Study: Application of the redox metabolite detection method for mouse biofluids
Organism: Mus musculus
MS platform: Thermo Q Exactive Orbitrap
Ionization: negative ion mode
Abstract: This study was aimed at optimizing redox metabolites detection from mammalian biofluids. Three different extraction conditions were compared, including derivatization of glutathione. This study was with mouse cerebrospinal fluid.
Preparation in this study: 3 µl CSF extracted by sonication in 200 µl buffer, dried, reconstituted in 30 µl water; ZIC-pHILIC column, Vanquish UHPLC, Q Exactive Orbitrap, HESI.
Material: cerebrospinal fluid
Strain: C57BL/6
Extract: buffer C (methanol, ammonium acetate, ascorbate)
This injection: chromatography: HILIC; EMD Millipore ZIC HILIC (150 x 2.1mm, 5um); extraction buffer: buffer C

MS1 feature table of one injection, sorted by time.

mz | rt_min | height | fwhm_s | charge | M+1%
93.001 | 7.47 | 3.2e4 | 26 | - | -
189.091 | 7.47 | 2.4e4 | 15 | - | -
163.113 | 7.47 | 2.4e4 | 26 | - | -
133.066 | 7.47 | 2.1e4 | 24 | - | -
165.997 | 7.47 | 2.0e4 | 26 | - | -
96.009 | 7.47 | 1.9e4 | 14 | - | -
212.002 | 7.47 | 1.9e4 | 12 | - | -
90.971 | 7.50 | 1.2e5 | 90 | - | -
151.061 | 7.50 | 7.5e4 | 20 | - | -
277.145 | 7.50 | 2.7e4 | 14 | - | -
201.113 | 7.50 | 2.1e4 | 24 | - | -
197.155 | 7.50 | 1.8e4 | 26 | - | -
391.033 | 7.52 | 3.5e4 | 5 | - | -
408.060 | 7.52 | 2.1e4 | 3 | - | -
162.041 | 7.52 | 1.5e5 | 30 | - | -
236.005 | 7.52 | 9.5e4 | 6 | - | -
306.985 | 7.52 | 6.5e4 | 5 | - | -
365.037 | 7.52 | 5.1e4 | 17 | - | -
212.076 | 7.52 | 4.5e4 | 24 | - | -
191.039 | 7.52 | 4.0e4 | 26 | - | -
257.981 | 7.52 | 3.7e4 | 3 | - | -
239.140 | 7.52 | 3.7e4 | 7 | - | -
93.019 | 7.52 | 3.0e4 | 11 | - | -
398.058 | 7.52 | 2.6e4 | 22 | - | -
100.988 | 7.52 | 2.6e4 | 32 | - | -
323.062 | 7.52 | 2.5e4 | 3 | - | -
184.968 | 7.52 | 2.4e4 | 32 | - | -
149.995 | 7.52 | 2.2e4 | 26 | - | -
207.139 | 7.52 | 2.0e4 | 14 | - | -
367.359 | 7.52 | 2.0e4 | 22 | - | -
348.030 | 7.52 | 1.9e4 | 9 | - | -
331.049 | 7.52 | 1.9e4 | 3 | - | -
259.046 | 7.54 | 1.1e5 | 15 | 1 | 17
233.030 | 7.54 | 3.6e4 | 18 | - | -
172.958 | 7.55 | 1.5e5 | 65 | - | -
96.977 | 7.55 | 1.0e5 | 9 | - | -
171.030 | 7.55 | 6.9e4 | 35 | - | -
154.947 | 7.55 | 6.0e4 | 54 | - | -
151.997 | 7.55 | 5.8e4 | 17 | - | -
92.025 | 7.55 | 2.8e4 | 51 | - | -
386.035 | 7.55 | 2.8e4 | 11 | - | -
364.052 | 7.55 | 2.5e4 | 8 | - | -
294.010 | 7.55 | 2.2e4 | 5 | - | -
131.024 | 7.55 | 2.1e4 | 12 | - | -
194.940 | 7.55 | 2.1e4 | 9 | - | -
298.938 | 7.55 | 2.1e4 | 11 | - | -
382.063 | 7.57 | 2.3e4 | 9 | - | -
78.919 | 7.57 | 7.4e4 | 6 | - | -
116.080 | 7.57 | 3.2e4 | 14 | - | -
243.051 | 7.57 | 2.5e4 | 13 | - | -
313.004 | 7.57 | 2.4e4 | 18 | - | -
151.076 | 7.57 | 2.2e4 | 18 | - | -
299.044 | 7.57 | 2.1e4 | 6 | - | -
182.964 | 7.60 | 5.2e4 | 128 | - | -
86.025 | 7.60 | 2.7e4 | 14 | - | -
157.051 | 7.60 | 2.3e4 | 21 | - | -
403.061 | 7.60 | 2.1e4 | 12 | - | -
199.134 | 7.62 | 2.8e4 | 26 | - | -
265.164 | 7.62 | 1.8e4 | 33 | - | -
369.008 | 7.62 | 1.8e4 | 5 | - | -
287.973 | 7.64 | 1.8e4 | 9 | - | -
222.765 | 7.65 | 1.1e5 | 7 | - | -
306.985 | 7.65 | 8.1e4 | 3 | - | -
257.981 | 7.65 | 7.3e4 | 2 | - | -
220.767 | 7.65 | 7.1e4 | 6 | - | -
224.763 | 7.65 | 6.9e4 | 12 | - | -
252.935 | 7.65 | 6.0e4 | 10 | - | -
254.933 | 7.65 | 5.6e4 | 12 | - | -
167.852 | 7.65 | 4.3e4 | 11 | - | -
169.850 | 7.65 | 3.9e4 | 12 | - | -
288.957 | 7.65 | 3.7e4 | 8 | - | -
241.145 | 7.65 | 3.1e4 | 5 | - | -
404.045 | 7.65 | 2.8e4 | 21 | - | -
224.940 | 7.65 | 2.4e4 | 12 | - | -
166.023 | 7.65 | 2.3e4 | 30 | - | -
163.076 | 7.65 | 2.2e4 | 14 | - | -
271.960 | 7.67 | 2.8e4 | 8 | - | -
174.013 | 7.67 | 1.1e5 | 39 | - | -
133.014 | 7.67 | 8.7e4 | 45 | - | -
359.024 | 7.67 | 7.7e4 | 11 | - | -
201.041 | 7.67 | 5.3e4 | 18 | - | -
140.919 | 7.67 | 4.5e4 | 14 | - | -
290.954 | 7.67 | 4.2e4 | 9 | - | -
134.047 | 7.67 | 3.3e4 | 6 | - | -
124.988 | 7.67 | 2.9e4 | 12 | - | -
164.981 | 7.67 | 2.6e4 | 27 | - | -
249.171 | 7.67 | 1.9e4 | 9 | - | -
199.000 | 7.67 | 1.8e4 | 6 | - | -
233.191 | 7.67 | 1.8e4 | 12 | - | -
94.993 | 7.70 | 3.4e4 | 86 | - | -
74.994 | 7.70 | 3.3e4 | 47 | - | -
111.045 | 7.70 | 2.9e4 | 44 | - | -
226.938 | 7.70 | 2.5e4 | 11 | - | -
269.962 | 7.70 | 2.5e4 | 15 | - | -
207.139 | 7.70 | 2.0e4 | 6 | - | -
145.087 | 7.70 | 1.9e4 | 18 | - | -
268.236 | 7.70 | 1.8e4 | 5 | - | -
74.025 | 7.70 | 1.8e4 | 18 | - | -
166.051 | 7.70 | 1.8e4 | 8 | - | -
376.050 | 7.72 | 5.9e4 | 11 | 1 | 36
176.817 | 7.72 | 4.3e4 | 14 | - | -
169.087 | 7.72 | 3.7e4 | 8 | - | -
142.917 | 7.72 | 3.7e4 | 21 | - | -
93.001 | 7.72 | 3.2e4 | 30 | - | -
153.092 | 7.72 | 2.2e4 | 26 | - | -
96.009 | 7.72 | 2.2e4 | 20 | - | -
440.964 | 7.72 | 2.2e4 | 5 | - | -
125.097 | 7.72 | 2.1e4 | 26 | - | -
112.040 | 7.72 | 2.0e4 | 9 | - | -
173.118 | 7.72 | 1.8e4 | 14 | - | -
173.957 | 7.72 | 1.8e4 | 12 | - | -
266.931 | 7.74 | 4.2e4 | 20 | - | -
185.007 | 7.75 | 1.0e5 | 12 | - | -
264.933 | 7.75 | 5.1e4 | 15 | - | -
141.017 | 7.75 | 5.0e4 | 11 | - | -
163.014 | 7.75 | 4.3e4 | 8 | - | -
180.813 | 7.75 | 3.5e4 | 11 | - | -
409.044 | 7.75 | 3.0e4 | 4 | - | -
123.056 | 7.75 | 3.0e4 | 5 | - | -
339.057 | 7.75 | 2.9e4 | 3 | - | -
88.040 | 7.75 | 2.8e4 | 106 | - | -
172.025 | 7.75 | 2.8e4 | 29 | - | -
408.060 | 7.75 | 2.7e4 | 5 | - | -
266.151 | 7.75 | 2.6e4 | 5 | - | -
562.065 | 7.75 | 2.4e4 | 9 | - | -
248.002 | 7.75 | 2.4e4 | 5 | - | -
126.020 | 7.75 | 2.2e4 | 6 | - | -
133.066 | 7.75 | 1.9e4 | 6 | - | -
392.045 | 7.75 | 1.9e4 | 15 | - | -
378.049 | 7.77 | 5.5e4 | 9 | - | -
344.976 | 7.77 | 4.5e4 | 14 | - | -
306.985 | 7.77 | 4.2e4 | 3 | - | -
257.982 | 7.77 | 3.7e4 | 6 | - | -
391.033 | 7.77 | 3.4e4 | 11 | - | -
163.017 | 7.77 | 1.2e5 | 14 | - | -
178.815 | 7.77 | 6.1e4 | 14 | - | -
125.900 | 7.77 | 2.8e4 | 5 | - | -
132.030 | 7.77 | 2.7e4 | 21 | - | -
221.182 | 7.77 | 2.7e4 | 8 | - | -
128.983 | 7.77 | 2.5e4 | 14 | - | -
117.056 | 7.77 | 2.0e4 | 11 | - | -
135.945 | 7.80 | 6.2e4 | 130 | - | -
149.010 | 7.80 | 3.5e4 | 103 | - | -
220.147 | 7.80 | 3.1e4 | 6 | - | -
92.025 | 7.80 | 2.5e4 | 20 | - | -
287.053 | 7.80 | 2.5e4 | 6 | - | -
162.969 | 7.80 | 2.4e4 | 8 | - | -
372.066 | 7.80 | 2.3e4 | 5 | - | -
149.061 | 7.80 | 2.2e4 | 17 | - | -
105.056 | 7.80 | 2.2e4 | 17 | - | -
236.105 | 7.80 | 2.0e4 | 8 | - | -
474.985 | 7.80 | 1.8e4 | 6 | - | -
247.994 | 7.82 | 1.9e4 | 8 | - | -
395.045 | 7.82 | 5.9e4 | 24 | - | -
155.072 | 7.82 | 2.9e4 | 15 | - | -
223.134 | 7.82 | 2.2e4 | 3 | - | -
453.013 | 7.82 | 2.2e4 | 12 | - | -
121.041 | 7.82 | 2.1e4 | 9 | - | -
406.998 | 7.85 | 9.9e4 | 18 | 1 | 9
96.978 | 7.85 | 7.6e4 | 6 | - | -
266.002 | 7.85 | 4.3e4 | 21 | - | -
280.939 | 7.85 | 3.6e4 | 14 | - | -
183.103 | 7.85 | 3.6e4 | 26 | - | -
464.957 | 7.85 | 2.5e4 | 8 | - | -
361.990 | 7.85 | 2.4e4 | 19 | - | -
543.039 | 7.85 | 2.2e4 | 17 | - | -
581.060 | 7.85 | 1.9e4 | 13 | - | -
251.165 | 7.85 | 1.8e4 | 17 | - | -
380.064 | 7.87 | 6.7e4 | 13 | - | -
335.022 | 7.87 | 4.0e4 | 11 | - | -
362.042 | 7.87 | 1.5e5 | 18 | - | -
381.049 | 7.87 | 1.4e5 | 12 | - | -
362.987 | 7.87 | 8.4e4 | 15 | 1 | 15
154.999 | 7.87 | 8.1e4 | 38 | - | -
446.991 | 7.87 | 7.9e4 | 15 | - | -
373.063 | 7.87 | 7.7e4 | 21 | - | -
362.054 | 7.87 | 6.7e4 | 5 | - | -
278.942 | 7.87 | 6.6e4 | 18 | - | -
351.074 | 7.87 | 4.4e4 | 7 | - | -
122.033 | 7.87 | 3.4e4 | 115 | - | -
336.901 | 7.87 | 3.1e4 | 5 | - | -
513.058 | 7.87 | 3.0e4 | 13 | - | -
390.049 | 7.87 | 3.0e4 | 8 | - | -
397.008 | 7.87 | 3.0e4 | 8 | - | -
380.052 | 7.87 | 2.9e4 | 5 | - | -
593.013 | 7.87 | 2.9e4 | 9 | - | -
137.025 | 7.87 | 2.8e4 | 36 | - | -
551.027 | 7.87 | 2.6e4 | 15 | - | -
277.037 | 7.87 | 2.4e4 | 5 | - | -
299.044 | 7.87 | 2.0e4 | 5 | - | -
298.943 | 7.87 | 1.9e4 | 6 | - | -
450.947 | 7.87 | 1.9e4 | 8 | - | -
352.053 | 7.87 | 1.9e4 | 8 | - | -
285.009 | 7.87 | 1.8e4 | 8 | - | -
372.972 | 7.87 | 1.8e4 | 3 | - | -
306.985 | 7.89 | 5.6e4 | 3 | - | -
257.982 | 7.89 | 4.2e4 | 3 | - | -
357.025 | 7.89 | 3.0e4 | 15 | - | -
189.004 | 7.90 | 1.5e5 | 21 | - | -
210.983 | 7.90 | 1.2e5 | 30 | - | -
105.008 | 7.90 | 9.5e4 | 20 | - | -
331.054 | 7.90 | 8.7e4 | 18 | - | -
189.021 | 7.90 | 6.2e4 | 21 | - | -
134.047 | 7.90 | 4.7e4 | 18 | - | -
351.044 | 7.90 | 4.6e4 | 3 | - | -
345.027 | 7.90 | 4.4e4 | 13 | - | -
408.995 | 7.90 | 4.0e4 | 13 | - | -
116.983 | 7.90 | 3.7e4 | 36 | - | -
298.047 | 7.90 | 3.3e4 | 11 | - | -
749.067 | 7.90 | 3.2e4 | 14 | - | -
214.000 | 7.90 | 3.1e4 | 11 | - | -
175.013 | 7.90 | 3.1e4 | 27 | - | -
290.057 | 7.90 | 2.5e4 | 15 | - | -
338.062 | 7.90 | 2.5e4 | 9 | - | -
466.954 | 7.90 | 2.1e4 | 6 | - | -
365.054 | 7.90 | 2.0e4 | 9 | - | -
163.032 | 7.92 | 1.6e5 | 12 | - | -
299.062 | 7.92 | 6.6e4 | 11 | - | -
353.036 | 7.92 | 6.1e4 | 13 | - | -
103.007 | 7.92 | 5.2e4 | 9 | - | -
109.041 | 7.92 | 4.7e4 | 21 | - | -
135.025 | 7.92 | 4.2e4 | 6 | - | -
529.036 | 7.92 | 3.5e4 | 12 | - | -
431.031 | 7.92 | 3.2e4 | 19 | - | -
163.080 | 7.92 | 2.8e4 | 18 | - | -
699.076 | 7.92 | 2.4e4 | 9 | - | -
359.048 | 7.92 | 2.0e4 | 5 | - | -
536.056 | 7.94 | 4.6e4 | 14 | - | -
223.028 | 7.95 | 7.5e4 | 157 | - | -
365.013 | 7.95 | 7.5e4 | 17 | - | -
173.082 | 7.95 | 7.1e4 | 23 | - | -
563.049 | 7.95 | 7.1e4 | 20 | - | -
160.962 | 7.95 | 6.8e4 | 20 | - | -
721.071 | 7.95 | 5.9e4 | 17 | - | -
215.033 | 7.95 | 4.2e4 | 15 | - | -
169.123 | 7.95 | 3.4e4 | 139 | - | -
359.023 | 7.95 | 3.4e4 | 5 | - | -
166.033 | 7.95 | 3.3e4 | 9 | - | -
329.062 | 7.95 | 2.9e4 | 12 | - | -
229.000 | 7.95 | 2.8e4 | 12 | - | -
225.186 | 7.95 | 2.6e4 | 6 | - | -
113.061 | 7.95 | 2.4e4 | 9 | - | -
153.092 | 7.95 | 2.4e4 | 9 | - | -
394.966 | 7.97 | 1.5e5 | 5 | - | -
341.019 | 7.97 | 1.3e5 | 13 | - | -
291.053 | 7.97 | 1.3e5 | 4 | - | -
263.058 | 7.97 | 9.1e4 | 8 | - | -
201.052 | 7.97 | 7.5e4 | 17 | - | -
162.839 | 7.97 | 7.3e4 | 27 | - | -
103.000 | 7.97 | 6.9e4 | 6 | - | -
507.058 | 7.97 | 6.0e4 | 14 | 1 | 31
152.996 | 7.97 | 5.8e4 | 20 | - | -
228.009 | 7.97 | 5.5e4 | 23 | - | -
336.063 | 7.97 | 5.5e4 | 12 | - | -
378.037 | 7.97 | 2.7e4 | 29 | - | -
289.018 | 7.97 | 2.6e4 | 18 | - | -
262.062 | 7.97 | 2.3e4 | 9 | - | -
354.068 | 7.97 | 2.2e4 | 8 | - | -
297.244 | 7.97 | 2.1e4 | 5 | - | -
233.191 | 7.97 | 2.0e4 | 8 | - | -
246.057 | 7.99 | 3.3e4 | 18 | - | -
350.043 | 8.00 | 1.7e5 | 19 | - | -
163.033 | 8.00 | 1.4e5 | 9 | - | -
211.001 | 8.00 | 6.2e4 | 15 | - | -
249.025 | 8.00 | 3.7e4 | 21 | - | -
357.057 | 8.00 | 3.1e4 | 6 | - | -
333.044 | 8.00 | 3.1e4 | 12 | - | -
124.988 | 8.00 | 3.0e4 | 18 | - | -
365.043 | 8.00 | 2.3e4 | 8 | - | -
350.053 | 8.00 | 2.2e4 | 6 | - | -
501.044 | 8.00 | 2.0e4 | 11 | - | -
436.962 | 8.00 | 1.9e4 | 11 | - | -
351.055 | 8.02 | 4.5e4 | 13 | 1 | 36
315.034 | 8.02 | 1.5e5 | 29 | 1 | 16
145.006 | 8.02 | 7.3e4 | 17 | - | -
322.047 | 8.02 | 5.6e4 | 13 | - | -
163.013 | 8.02 | 4.6e4 | 15 | - | -
329.073 | 8.02 | 3.3e4 | 8 | - | -
135.020 | 8.02 | 3.3e4 | 12 | - | -
137.967 | 8.02 | 3.2e4 | 8 | - | -
126.020 | 8.02 | 2.6e4 | 15 | - | -
166.041 | 8.02 | 2.4e4 | 17 | - | -
111.045 | 8.02 | 2.4e4 | 18 | - | -
374.113 | 8.02 | 2.2e4 | 14 | - | -
212.075 | 8.02 | 1.9e4 | 6 | - | -
353.054 | 8.05 | 5.5e4 | 18 | - | -
418.996 | 8.05 | 4.4e4 | 10 | - | -
169.087 | 8.05 | 4.1e4 | 26 | - | -
281.058 | 8.05 | 4.0e4 | 7 | - | -
91.040 | 8.05 | 3.0e4 | 12 | - | -
166.023 | 8.05 | 2.5e4 | 9 | - | -
213.143 | 8.05 | 2.3e4 | 6 | - | -
249.171 | 8.05 | 2.2e4 | 3 | - | -
124.040 | 8.05 | 2.1e4 | 8 | - | -
329.030 | 8.05 | 2.0e4 | 5 | - | -
294.052 | 8.05 | 1.8e4 | 3 | - | -
379.003 | 8.07 | 5.9e4 | 11 | - | -
199.098 | 8.07 | 3.2e4 | 9 | - | -
149.097 | 8.07 | 2.5e4 | 14 | - | -
464.991 | 8.07 | 2.0e4 | 8 | - | -
381.000 | 8.07 | 2.0e4 | 9 | - | -
479.064 | 8.07 | 2.0e4 | 9 | - | -
246.020 | 8.07 | 2.0e4 | 12 | - | -
309.063 | 8.09 | 1.7e5 | 11 | 1 | 18
317.032 | 8.09 | 4.8e4 | 9 | - | -
330.021 | 8.09 | 3.3e4 | 14 | - | -
132.868 | 8.10 | 1.7e5 | 47 | - | -
94.925 | 8.10 | 1.3e5 | 20 | - | -
343.052 | 8.10 | 1.0e5 | 9 | 1 | 16
194.986 | 8.10 | 8.8e4 | 17 | - | -
323.043 | 8.10 | 7.8e4 | 12 | - | -
313.024 | 8.10 | 7.8e4 | 11 | - | -
244.023 | 8.10 | 6.1e4 | 8 | - | -
168.013 | 8.10 | 4.9e4 | 8 | - | -
308.067 | 8.10 | 4.8e4 | 9 | - | -
161.026 | 8.10 | 4.7e4 | 14 | - | -
298.943 | 8.10 | 4.1e4 | 3 | - | -
323.079 | 8.10 | 3.4e4 | 12 | - | -
143.035 | 8.10 | 3.3e4 | 8 | - | -
334.059 | 8.10 | 3.3e4 | 4 | - | -
334.992 | 8.10 | 3.2e4 | 8 | - | -
434.992 | 8.10 | 1.9e4 | 6 | - | -
401.058 | 8.10 | 1.8e4 | 11 | - | -
252.944 | 8.12 | 2.4e4 | 12 | - | -
228.000 | 8.12 | 1.7e5 | 26 | - | -
226.012 | 8.12 | 1.7e5 | 27 | - | -
239.004 | 8.12 | 1.6e5 | 12 | - | -
135.034 | 8.12 | 1.3e5 | 11 | - | -
287.039 | 8.12 | 6.9e4 | 11 | - | -
127.004 | 8.12 | 6.6e4 | 74 | - | -
315.057 | 8.12 | 5.9e4 | 14 | - | -
158.994 | 8.12 | 5.9e4 | 11 | - | -
238.007 | 8.12 | 4.5e4 | 3 | - | -
136.863 | 8.12 | 4.4e4 | 27 | - | -
250.947 | 8.12 | 4.0e4 | 15 | - | -
271.067 | 8.12 | 3.3e4 | 6 | - | -
121.041 | 8.12 | 3.1e4 | 6 | - | -
365.054 | 8.12 | 3.0e4 | 14 | - | -
339.057 | 8.12 | 2.7e4 | 5 | - | -
135.072 | 8.12 | 2.4e4 | 14 | - | -
145.030 | 8.12 | 2.3e4 | 6 | - | -
316.981 | 8.12 | 2.2e4 | 9 | - | -
293.049 | 8.15 | 1.3e5 | 12 | - | -
331.029 | 8.15 | 6.8e4 | 20 | - | -
135.038 | 8.15 | 6.2e4 | 14 | - | -
145.025 | 8.15 | 3.7e4 | 8 | - | -
351.008 | 8.15 | 3.3e4 | 5 | - | -
200.020 | 8.15 | 3.0e4 | 45 | - | -
112.040 | 8.15 | 2.0e4 | 6 | - | -
367.358 | 8.15 | 1.8e4 | 8 | - | -
95.980 | 8.17 | 1.6e5 | 157 | - | -
145.022 | 8.17 | 8.1e4 | 18 | - | -
186.978 | 8.17 | 3.6e4 | 18 | - | -
294.179 | 8.17 | 2.8e4 | 9 | - | -
145.000 | 8.17 | 2.6e4 | 8 | - | -
423.040 | 8.17 | 1.9e4 | 5 | - | -
388.987 | 8.17 | 1.8e4 | 18 | - | -
202.973 | 8.20 | 1.6e5 | 14 | - | -
96.977 | 8.20 | 1.0e5 | 8 | - | -
216.994 | 8.20 | 8.6e4 | 18 | - | -
128.997 | 8.20 | 7.3e4 | 151 | - | -
405.029 | 8.20 | 4.4e4 | 15 | - | -
93.019 | 8.20 | 3.4e4 | 8 | - | -
137.025 | 8.20 | 3.4e4 | 41 | - | -
199.134 | 8.20 | 2.8e4 | 12 | - | -
157.037 | 8.20 | 2.8e4 | 6 | - | -
305.015 | 8.20 | 2.1e4 | 9 | - | -
360.992 | 8.22 | 1.8e4 | 9 | - | -
182.988 | 8.22 | 1.4e5 | 15 | - | -
298.943 | 8.22 | 1.1e5 | 3 | - | -
362.042 | 8.22 | 1.0e5 | 3 | - | -
199.805 | 8.22 | 1.0e5 | 14 | - | -
332.063 | 8.22 | 1.0e5 | 3 | - | -
426.938 | 8.22 | 9.2e4 | 3 | - | -
74.991 | 8.22 | 9.1e4 | 119 | - | -
160.842 | 8.22 | 9.0e4 | 8 | - | -
134.865 | 8.22 | 8.8e4 | 54 | - | -
303.034 | 8.22 | 8.7e4 | 15 | - | -
381.049 | 8.22 | 7.0e4 | 3 | - | -
345.027 | 8.22 | 6.7e4 | 3 | - | -
391.033 | 8.22 | 6.4e4 | 3 | - | -
116.007 | 8.22 | 6.1e4 | 14 | - | -
288.041 | 8.22 | 6.0e4 | 3 | - | -
380.064 | 8.22 | 5.9e4 | 3 | - | -
157.012 | 8.22 | 5.9e4 | 17 | - | -
189.021 | 8.22 | 5.8e4 | 5 | - | -
416.947 | 8.22 | 5.6e4 | 2 | - | -
137.967 | 8.22 | 5.4e4 | 8 | - | -
204.970 | 8.22 | 5.2e4 | 15 | - | -
162.041 | 8.22 | 5.1e4 | 11 | - | -
305.032 | 8.22 | 5.1e4 | 3 | - | -
74.962 | 8.22 | 5.0e4 | 26 | - | -
362.054 | 8.22 | 4.9e4 | 3 | - | -
302.052 | 8.22 | 4.8e4 | 3 | - | -
176.028 | 8.22 | 4.8e4 | 5 | - | -
226.938 | 8.22 | 4.5e4 | 6 | - | -
351.038 | 8.22 | 4.1e4 | 3 | - | -
371.047 | 8.22 | 4.1e4 | 6 | - | -
156.968 | 8.22 | 4.1e4 | 12 | - | -
379.068 | 8.22 | 3.8e4 | 3 | - | -
